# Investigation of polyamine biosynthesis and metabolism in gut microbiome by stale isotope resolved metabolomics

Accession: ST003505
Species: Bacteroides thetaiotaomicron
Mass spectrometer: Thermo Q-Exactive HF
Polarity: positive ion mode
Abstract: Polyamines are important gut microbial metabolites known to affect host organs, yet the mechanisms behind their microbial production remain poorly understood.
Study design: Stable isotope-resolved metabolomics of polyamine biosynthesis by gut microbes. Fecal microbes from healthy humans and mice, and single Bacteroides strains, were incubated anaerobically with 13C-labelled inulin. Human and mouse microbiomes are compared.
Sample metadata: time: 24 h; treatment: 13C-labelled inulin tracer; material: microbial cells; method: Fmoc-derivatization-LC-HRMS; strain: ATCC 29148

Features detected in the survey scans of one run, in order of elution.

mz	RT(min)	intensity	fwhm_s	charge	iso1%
82.5377	19.61	2.2e6	44	-	-
101.0795	19.61	1.5e6	7	-	-
88.0237	19.61	9.2e5	12	-	-
97.9918	19.61	8.3e5	22	-	-
88.0237	19.66	9.6e5	7	-	-
84.9603	19.69	3.0e6	8	-	-
99.5316	19.73	4.8e6	21	-	-
101.0795	19.74	1.5e6	10	-	-
78.9977	19.76	2.2e6	3	-	-
84.9604	19.77	2.5e6	4	-	-
125.9865	19.79	3.7e6	3	-	-
148.0185	19.80	5.6e6	5	-	-
98.5125	19.82	2.8e6	8	-	-
78.9977	19.85	2.2e6	7	-	-
79.0185	19.85	1.3e6	45	-	-
125.0027	19.87	7.5e5	11	-	-
84.9603	19.88	2.9e6	2	-	-
121.0650	19.88	8.2e5	6	-	-
125.9864	19.89	3.9e6	4	-	-
97.0082	19.89	2.9e6	4	-	-
148.0185	19.92	5.5e6	5	-	-
90.5264	19.92	5.2e6	6	-	-
101.0795	19.92	1.5e6	5	1	3
125.9865	19.93	3.9e6	4	-	-
78.9977	19.93	2.3e6	5	-	-
98.5125	19.94	2.4e6	4	-	-
101.0796	19.96	1.2e6	2	-	-
